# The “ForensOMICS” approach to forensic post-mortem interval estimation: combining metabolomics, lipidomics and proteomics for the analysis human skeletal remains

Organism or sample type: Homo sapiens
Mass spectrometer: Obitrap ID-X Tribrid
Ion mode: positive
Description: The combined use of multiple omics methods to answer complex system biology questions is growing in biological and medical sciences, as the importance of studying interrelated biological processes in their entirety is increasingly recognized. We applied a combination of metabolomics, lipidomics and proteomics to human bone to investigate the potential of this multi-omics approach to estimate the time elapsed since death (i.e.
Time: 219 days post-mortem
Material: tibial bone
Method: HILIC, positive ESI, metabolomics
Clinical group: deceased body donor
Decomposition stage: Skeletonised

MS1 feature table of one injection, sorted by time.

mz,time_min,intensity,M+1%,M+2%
627.0995,6.55,3.6e4,-,-
582.0349,6.58,2.2e5,55,-
611.3856,6.58,2.2e5,-,-
493.9833,6.58,2.1e5,-,-
131.1618,6.58,2.0e5,-,-
173.4618,6.58,1.9e5,-,-
577.8662,6.58,1.7e5,-,-
533.3388,6.58,1.7e5,-,-
553.0188,6.58,1.6e5,-,-
864.0353,6.58,1.3e5,-,-
776.4841,6.58,1.2e5,-,-
192.1375,6.58,1.2e5,-,-
655.0776,6.58,9.4e4,107,-
277.1173,6.58,9.3e4,-,-
842.5237,6.58,8.2e4,-,-
907.5596,6.58,6.9e4,-,-
710.9471,6.58,6.6e4,-,-
910.1215,6.58,5.9e4,-,-
103.0861,6.58,5.8e4,-,-
597.3792,6.58,5.6e4,-,-
553.3529,6.58,5.5e4,-,-
171.1234,6.58,5.4e4,-,-
550.9182,6.58,5.1e4,-,-
968.1625,6.58,5.1e4,-,-
709.5130,6.58,4.9e4,-,-
474.2894,6.58,4.8e4,-,-
644.9084,6.58,4.6e4,-,-
745.9730,6.58,4.5e4,-,-
936.5656,6.58,4.5e4,-,-
125.1068,6.58,4.5e4,-,-
789.6099,6.58,4.3e4,-,-
229.1538,6.58,4.2e4,-,-
767.4838,6.58,4.1e4,-,-
749.5375,6.58,3.9e4,-,-
494.6518,6.58,3.8e4,-,-
783.5593,6.58,3.8e4,-,-
298.1849,6.58,3.7e4,-,-
414.7612,6.58,3.6e4,-,-
696.0094,6.58,3.6e4,-,-
103.9551,6.58,3.5e4,-,-
622.8948,6.58,3.4e4,-,-
688.9340,6.58,3.4e4,-,-
464.9667,6.58,3.3e4,-,-
196.1253,6.58,3.3e4,-,-
168.1125,6.58,3.2e4,-,-
378.3573,6.58,3.2e4,-,-
297.2414,6.58,3.1e4,-,-
380.3364,6.58,3.0e4,-,-
641.7750,6.58,3.0e4,-,-
670.0873,6.60,6.1e4,-,-
481.2605,6.61,3.5e4,-,-
641.0707,6.62,6.1e4,-,-
519.3756,6.63,3.2e4,-,-
513.8213,6.63,3.0e4,-,-
185.1389,6.64,3.7e4,-,-
666.1289,6.64,3.3e4,-,-
731.9576,6.65,2.3e5,-,-
819.5078,6.65,2.1e5,50,-
842.0222,6.65,1.7e5,-,-
477.3085,6.65,1.6e5,-,-
843.5792,6.65,1.5e5,-,-
489.3128,6.65,1.4e5,-,-
640.7363,6.65,1.3e5,-,-
423.2741,6.65,1.2e5,-,-
568.0284,6.65,1.0e5,-,-
612.5027,6.65,9.4e4,-,-
622.3935,6.65,9.2e4,-,-
708.5091,6.65,9.0e4,-,-
479.6420,6.65,8.8e4,-,-
585.4422,6.65,8.4e4,-,-
274.2730,6.65,7.0e4,-,-
134.1169,6.65,6.7e4,-,-
563.4287,6.65,6.7e4,-,-
655.7462,6.65,6.3e4,-,-
673.4944,6.65,6.2e4,-,-
929.5732,6.65,6.1e4,-,-
143.1172,6.65,5.6e4,-,-
784.0602,6.65,5.3e4,-,-
695.5079,6.65,5.2e4,-,-
828.5131,6.65,5.0e4,-,-
580.9294,6.65,5.0e4,-,-
684.4274,6.65,4.9e4,-,-
430.2634,6.65,4.7e4,-,-
518.3153,6.65,4.5e4,-,-
967.6607,6.65,4.4e4,-,-
473.2984,6.65,4.3e4,-,-
454.7856,6.65,4.2e4,-,-
837.0872,6.65,4.1e4,-,-
130.0969,6.65,4.0e4,-,-
386.2379,6.65,3.9e4,-,-
591.3802,6.65,3.8e4,-,-
745.5839,6.65,3.7e4,-,-
510.8243,6.65,3.6e4,-,-
385.3781,6.65,3.6e4,-,-
663.4514,6.65,3.6e4,-,-
892.5383,6.65,3.5e4,-,-
584.4710,6.65,3.2e4,-,-
699.1030,6.65,3.2e4,167,-
638.6981,6.65,3.2e4,-,-
170.1168,6.65,3.0e4,-,-
216.0970,6.66,3.6e4,-,-
469.8611,6.66,3.5e4,-,-
238.0789,6.67,5.6e4,-,-
740.0352,6.67,5.2e4,-,-
767.4852,6.67,3.1e4,-,-
328.2316,6.68,1.7e5,-,-
284.2055,6.68,1.3e5,-,-
568.3977,6.68,1.2e5,-,-
389.2568,6.68,1.0e5,-,-
464.6324,6.68,9.0e4,-,-
717.5205,6.68,8.5e4,63,-
668.9807,6.68,7.3e4,-,-
607.4559,6.68,7.1e4,51,-
626.7295,6.68,6.9e4,-,-
629.9705,6.68,6.5e4,-,-
437.2342,6.68,6.0e4,-,-
168.1124,6.68,5.7e4,-,-
392.7480,6.68,5.3e4,-,-
140.0812,6.68,5.3e4,-,-
723.4576,6.68,5.1e4,-,-
422.3832,6.68,5.1e4,-,-
887.6063,6.68,4.5e4,-,-
525.2865,6.68,4.3e4,-,-
483.4070,6.68,4.2e4,-,-
402.2324,6.68,4.0e4,-,-
641.5371,6.68,3.9e4,-,-
183.1119,6.68,3.8e4,-,-
666.9209,6.68,3.8e4,-,-
155.0809,6.68,3.7e4,-,-
909.6180,6.68,3.3e4,-,-
587.7365,6.68,3.3e4,-,-
479.9763,6.68,3.2e4,-,-
543.3385,6.68,3.1e4,-,-
906.6940,6.68,2.9e4,-,-
173.4597,6.70,1.6e5,-,-
582.7034,6.70,4.2e4,-,-
139.0972,6.71,4.7e4,-,-
132.1013,6.71,3.8e4,-,-
519.7755,6.71,3.2e4,-,-
378.3572,6.72,3.3e4,-,-
510.4347,6.72,3.3e4,-,-
142.0856,6.72,2.9e4,-,-
127.0577,6.74,3.8e4,-,-
103.9551,6.74,3.4e4,-,-
245.1599,6.77,1.1e5,-,-
144.1013,6.77,6.0e4,-,-
549.2652,6.77,5.6e4,-,-
158.1170,6.77,5.4e4,-,-
474.2897,6.77,4.3e4,-,-
295.2257,6.77,3.6e4,-,-
186.2209,6.77,3.5e4,-,-
425.3100,6.77,3.1e4,-,-
179.1172,6.78,6.0e4,-,-
783.5595,6.78,3.4e4,-,-
160.1075,6.79,5.1e4,-,-
111.0661,6.79,3.4e4,-,-
806.0739,6.81,3.8e4,-,-
114.0657,6.81,3.5e4,-,-
668.9814,6.81,3.2e4,-,-
562.3412,6.82,3.0e4,-,-
493.2280,6.83,1.6e5,28,-
428.7973,6.83,7.1e4,-,-
571.7135,6.83,3.5e4,-,-
430.7929,6.83,3.0e4,-,-
410.7870,6.84,1.2e5,-,-
156.1126,6.84,5.2e4,-,-
597.7490,6.84,4.6e4,-,-
563.4294,6.84,4.2e4,-,-
651.7875,6.84,3.9e4,-,-
554.3922,6.84,3.5e4,-,-
451.8132,6.84,3.5e4,-,-
585.9440,6.84,3.3e4,-,-
641.0703,6.84,3.1e4,-,-
141.9828,6.84,3.0e4,-,-
886.5498,6.84,2.9e4,-,-
275.1592,6.85,4.6e4,-,-
624.9552,6.85,3.2e4,-,-
182.1281,6.85,3.2e4,-,-
154.1082,6.86,1.8e5,-,-
513.8213,6.86,3.1e4,-,-
519.0409,6.90,3.2e4,-,-
127.0722,6.92,5.8e4,-,-
154.0970,6.93,4.3e4,-,-
666.4667,6.93,2.9e4,-,-
612.4242,6.94,3.9e4,-,-
173.4601,6.95,2.1e5,-,-
778.0430,6.95,1.9e5,-,-
469.7989,6.95,1.6e5,-,-
563.4011,6.95,1.6e5,-,-
533.7158,6.95,1.5e5,-,-
841.5203,6.95,1.5e5,-,-
539.0478,6.95,1.1e5,-,-
822.0690,6.95,9.9e4,-,-
451.7887,6.95,9.6e4,-,-
844.0822,6.95,9.6e4,-,-
469.3594,6.95,8.7e4,-,-
901.6217,6.95,8.0e4,128,-
784.4867,6.95,7.7e4,-,-
783.5599,6.95,7.4e4,-,-
189.0651,6.95,7.2e4,-,-
